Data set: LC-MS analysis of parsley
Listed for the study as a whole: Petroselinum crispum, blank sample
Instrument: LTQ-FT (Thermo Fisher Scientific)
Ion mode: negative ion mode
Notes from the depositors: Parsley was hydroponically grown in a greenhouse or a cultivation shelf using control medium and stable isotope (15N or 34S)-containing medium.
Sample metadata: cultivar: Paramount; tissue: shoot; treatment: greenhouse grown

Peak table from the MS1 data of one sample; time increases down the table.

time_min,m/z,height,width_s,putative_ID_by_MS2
50.84,515.1773,9.7e4,13,
50.87,447.2238,2.0e5,13,
50.87,501.1617,2.0e5,20,
50.90,493.2291,4.1e5,13,
50.93,709.1771,1.5e5,14,
50.93,553.2143,1.4e5,17,
51.14,735.1768,4.1e5,17,
51.14,691.1878,1.0e5,17,
51.18,1065.2157,6.2e5,17,
51.22,1095.2231,1.6e6,32,
51.22,299.0563,6.8e5,22,
51.26,635.2556,5.3e5,15,
51.26,1197.2578,1.9e5,43,
51.29,677.1718,4.1e5,19,
51.32,675.2669,2.7e5,12,
51.39,651.3234,1.0e5,14,
51.50,577.2144,1.1e5,21,
51.53,547.1089,1.6e6,17,
51.53,503.1193,1.0e6,23,
51.61,1139.3083,1.1e5,15,
51.68,591.1929,4.4e5,15,
51.71,547.2035,2.4e5,17,
51.74,679.1513,2.3e5,12,
51.74,473.1091,1.3e5,19,
51.85,855.1990,1.4e5,16,
51.88,689.3022,1.2e5,14,
51.91,599.1981,2.6e5,18,
51.91,413.1455,1.4e5,16,
52.01,995.3402,1.0e5,23,
52.20,447.2235,6.8e5,25,
52.23,605.1506,1.3e6,18,
52.23,493.2289,9.2e5,23,
52.23,651.1565,3.4e5,16,
52.26,1197.4251,1.5e5,14,
52.30,749.1911,1.6e6,19,
52.30,705.2029,3.9e5,19,
52.30,691.1511,3.2e5,19,
52.30,647.1620,1.8e5,19,
52.36,469.2293,2.7e5,14,
52.39,423.2238,3.6e5,14,
52.44,907.2876,9.9e4,17,
52.54,719.2177,9.6e5,13,
52.58,693.1654,1.4e6,15,
52.61,649.1772,4.9e5,15,
52.76,883.2291,1.8e5,27,
52.80,663.1563,1.2e5,14,
52.87,825.1876,2.2e5,16,
52.91,791.2036,1.1e5,14,
53.03,639.1357,1.2e5,16,
53.07,779.2031,9.8e4,16,
53.10,531.1809,1.9e5,16,
53.14,795.1760,4.5e5,16,
53.14,751.1875,1.2e5,16,
53.22,635.1617,1.7e5,14,
53.22,847.2294,1.2e5,19,
53.45,447.2236,2.1e5,14,
53.45,493.2290,2.0e5,14,
53.53,449.2758,1.3e5,16,
53.81,633.1449,9.1e5,14,
53.81,589.1558,4.3e5,14,
53.93,423.2237,1.8e5,14,
53.93,469.2293,1.3e5,14,
54.09,623.1980,1.2e5,19,
54.17,815.2760,1.2e5,14,
54.32,653.1498,9.1e5,16,
54.43,805.2174,1.7e6,16,
54.43,761.2291,3.2e5,16,
54.51,579.2299,1.0e5,17,
54.55,633.1825,1.2e5,14,
54.83,577.2869,1.3e5,16,
54.90,507.1874,2.1e5,18,
54.94,623.1394,2.2e6,16,
54.94,1247.2890,1.1e5,11,
55.05,683.1613,1.4e5,16,
55.05,491.2864,1.2e5,14,
55.13,471.1294,8.3e5,21,
55.17,1081.4117,2.8e5,34,
55.65,653.1506,3.4e5,13,
55.68,949.3345,1.6e5,18,
55.75,745.2350,1.4e5,15,
55.75,577.2874,1.1e5,15,
55.83,615.1711,4.4e6,21,
55.83,1173.3086,6.5e5,17,
55.83,1231.3513,1.0e5,15,
56.00,513.1402,1.2e6,27,
56.00,1115.2663,1.2e6,21,
56.03,557.1295,7.3e6,25,
56.03,559.1461,1.2e5,16,
56.10,1029.2677,3.2e5,17,
56.16,471.1296,6.8e5,22,
56.33,1167.4139,1.9e5,13,
56.50,615.1425,9.8e4,18,
56.62,676.2915,2.4e5,13,
56.65,615.1710,2.9e7,25,
56.65,1292.4684,2.6e5,13,
56.65,616.1613,1.5e5,25,
56.65,1231.8513,1.3e5,19,
56.69,1231.3458,1.3e7,20,
56.69,615.1571,2.0e5,31,
56.69,1335.3618,1.4e5,14,
56.69,615.1885,1.1e5,25,
56.73,1087.3110,9.8e5,18,
56.78,1173.2598,2.1e5,17,
56.81,557.1146,1.3e5,32,
56.84,1173.3061,9.1e6,11,
56.84,471.1303,1.1e6,24,
56.84,469.1512,1.9e5,54,
56.84,943.2683,1.3e5,17,
56.91,1029.2691,1.8e6,17,
56.91,1423.3605,1.4e5,10,
56.91,959.3203,9.9e4,15,
56.98,558.1221,1.2e5,20,
56.98,1351.3389,9.8e4,13,
57.01,1115.1939,1.1e5,23,
57.10,1115.2641,2.8e7,25,
57.10,557.1297,2.5e7,30,
57.10,514.1442,1.2e6,34,
57.10,1394.3389,6.9e5,23,
57.13,1115.7711,2.5e5,23,
57.13,349.0934,1.2e5,29,
57.13,1115.1739,1.1e5,23,
57.20,513.1402,4.8e6,36,
57.54,831.2340,3.6e5,17,
58.25,925.4794,1.2e5,15,
58.61,471.1293,8.1e5,19,
58.61,943.2662,1.0e5,17,
58.77,733.1962,8.2e5,18,
58.77,689.2077,3.7e5,18,
59.30,615.1707,8.1e5,23,
59.34,933.3180,1.8e5,16,
59.34,979.3234,1.4e5,16,
59.48,689.2081,1.0e5,19,
59.85,981.3036,1.5e5,15,
59.94,557.1295,4.9e5,28,
59.94,513.1398,4.4e5,25,
60.60,1029.2660,2.0e5,84,
60.69,643.2770,1.1e5,16,
60.87,1115.2644,2.0e5,103,
63.47,1032.4934,1.0e5,25,
64.02,795.2485,1.1e5,22,
64.29,924.4507,2.8e5,16,
64.34,1002.4827,1.4e5,33,
65.59,693.3319,3.0e5,14,
70.79,646.3160,1.1e5,17,
72.16,721.3636,1.5e6,16,
72.16,675.3590,3.4e5,16,
73.38,531.2804,6.6e5,18,
73.38,251.0714,3.7e5,7,
73.55,721.3642,1.5e5,17,
73.67,251.0712,2.6e6,26,
74.02,251.0714,4.5e5,9,
74.21,293.1756,6.9e5,12,
74.25,587.3585,1.7e5,17,
74.29,236.1056,9.9e4,16,
75.95,727.2378,8.5e5,19,
76.41,723.3789,3.4e5,17,
76.70,562.3145,2.2e5,20,
78.38,476.2777,4.5e5,19,
79.50,699.3796,1.0e6,19,
79.55,653.3747,3.0e5,22,
79.68,476.2778,6.2e5,22,
80.54,564.3300,7.2e5,20,
81.20,559.3120,5.0e5,20,
81.39,699.3793,2.1e5,20,
82.01,564.3300,1.3e6,21,
82.01,504.3097,1.0e5,21,
82.70,485.2824,1.4e5,146,
83.18,431.2434,1.4e6,27,
83.58,452.2778,7.4e5,25,
84.01,431.2436,2.0e5,27,
86.29,561.3279,1.1e5,21,
87.01,540.3302,9.8e5,30,C25H51NO9P-
92.04,915.4947,9.7e4,46,
95.30,679.4056,5.5e5,39,
95.44,725.4111,5.0e5,28,
95.91,737.4104,2.3e5,23,
99.37,1088.7950,1.1e5,11,
99.51,919.5204,1.6e5,24,
100.18,821.4687,1.8e5,13,
100.68,707.4376,1.6e5,20,
100.72,753.4424,3.1e5,20,
100.92,765.4429,1.0e5,17,
101.64,807.4899,2.1e5,13,
102.72,804.5052,4.0e5,10,
102.72,1088.7954,2.9e5,10,
102.72,794.4772,1.0e5,10,
103.10,687.5781,2.0e5,232,
104.44,953.5464,6.0e5,20,
105.18,336.8586,3.6e5,18,
105.18,628.7189,1.6e5,16,
105.18,482.7890,1.6e5,18,
